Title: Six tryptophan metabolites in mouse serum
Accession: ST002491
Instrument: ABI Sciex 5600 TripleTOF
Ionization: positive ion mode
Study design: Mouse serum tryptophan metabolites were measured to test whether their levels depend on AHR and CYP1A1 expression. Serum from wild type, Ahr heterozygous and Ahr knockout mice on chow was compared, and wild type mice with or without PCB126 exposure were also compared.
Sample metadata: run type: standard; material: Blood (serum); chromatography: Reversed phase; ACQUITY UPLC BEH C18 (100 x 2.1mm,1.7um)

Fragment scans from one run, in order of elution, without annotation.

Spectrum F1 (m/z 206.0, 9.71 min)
206.1 999

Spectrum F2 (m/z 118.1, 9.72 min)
55.9 283
56.9 64
58.1 849
59.1 123
59.9 66
71.9 458
72.9 999
76.9 109
89.9 179
118.1 659

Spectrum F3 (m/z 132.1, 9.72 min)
55.9 164
56.9 107
62.9 244
71.9 140
72.9 424
73.9 186
90.9 999
90.9 166
114.0 144
131.9 181

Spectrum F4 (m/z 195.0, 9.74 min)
77.0 279
121.0 87
136.0 371
149.1 65
149.1 65
163.0 135
177.1 70
195.1 296
195.1 296
195.1 999

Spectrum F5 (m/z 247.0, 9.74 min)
113.1 257
247.0 190
247.1 476
247.1 999
247.1 666
247.2 904
247.2 666

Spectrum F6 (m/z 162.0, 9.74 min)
57.9 45
70.1 200
73.0 999
100.0 44
102.9 75
116.1 497
144.1 106
162.1 239

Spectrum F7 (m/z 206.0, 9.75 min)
73.0 999
132.0 491
146.9 346

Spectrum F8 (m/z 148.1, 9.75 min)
61.9 999
148.1 562

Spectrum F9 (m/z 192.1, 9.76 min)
56.9 536
72.9 243
100.9 571
119.0 155
132.9 999
132.9 491
133.9 247
150.9 175
150.9 873
178.9 190

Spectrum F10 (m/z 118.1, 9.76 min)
55.9 363
56.0 65
58.1 595
59.1 162
59.9 67
71.9 424
72.9 999
89.9 275
118.1 761

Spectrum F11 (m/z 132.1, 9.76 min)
55.9 185
56.9 117
62.9 163
71.9 154
72.9 234
73.9 202
89.9 195
90.9 999
104.0 124
131.9 214

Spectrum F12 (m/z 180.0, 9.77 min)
139.0 999

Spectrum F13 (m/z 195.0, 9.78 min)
63.0 133
77.0 294
91.1 213
108.1 174
133.0 644
136.0 261
163.0 999
195.1 390
195.1 390
195.1 78

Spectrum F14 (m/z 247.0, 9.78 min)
172.9 299
187.9 187
230.1 275
246.9 392
247.1 999
247.1 749

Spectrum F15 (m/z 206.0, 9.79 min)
131.9 227
160.1 999
206.1 850

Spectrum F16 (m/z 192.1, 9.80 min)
56.9 307
72.9 999
114.9 145
132.9 156
133.1 235
145.9 328
150.9 250
151.0 83
178.9 363

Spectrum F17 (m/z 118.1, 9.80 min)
55.9 325
58.1 549
59.1 157
59.9 76
71.9 407
72.9 999
76.9 114
89.9 189
118.1 634

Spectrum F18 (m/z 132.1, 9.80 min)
55.9 173
56.9 91
62.9 162
71.9 65
72.9 469
73.9 209
90.9 999
90.9 73
114.0 108
131.9 229

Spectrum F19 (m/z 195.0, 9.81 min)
77.0 275
133.0 361
135.0 364
163.0 999
177.1 833

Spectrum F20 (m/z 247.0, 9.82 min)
131.9 168
187.9 335
202.9 70
247.1 999
247.1 853
247.1 231
247.1 538
247.2 615

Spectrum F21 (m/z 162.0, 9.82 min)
70.1 55
70.1 41
72.9 69
73.0 999
100.0 49
102.9 66
116.1 530
146.1 78
162.1 62
162.1 416

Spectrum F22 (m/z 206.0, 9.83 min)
73.0 297
206.1 999

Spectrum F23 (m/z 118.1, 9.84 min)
55.9 317
58.1 611
59.1 200
59.9 72
71.9 359
72.9 999
76.9 137
89.9 244
100.9 85
118.1 555

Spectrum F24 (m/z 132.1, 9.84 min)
55.9 191
62.9 93
71.9 197
72.9 68
72.9 252
73.9 228
89.9 97
90.9 999
114.0 59
131.9 245

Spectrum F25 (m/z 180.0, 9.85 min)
121.0 999

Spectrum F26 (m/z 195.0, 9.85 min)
89.1 292
91.1 442
95.0 301
123.1 343
136.0 360
163.1 691
165.1 397
167.1 999
195.1 863

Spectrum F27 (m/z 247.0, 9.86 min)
59.0 150
85.0 90
172.9 257
246.9 154
247.1 730
247.1 999
247.1 154

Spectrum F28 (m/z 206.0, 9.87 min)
73.0 999
206.1 387

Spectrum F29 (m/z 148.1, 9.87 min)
61.9 603
148.1 999
148.1 266

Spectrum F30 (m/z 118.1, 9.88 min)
55.9 252
56.9 63
58.1 678
59.1 161
59.9 118
71.9 548
72.9 999
76.9 129
89.9 131
118.1 788
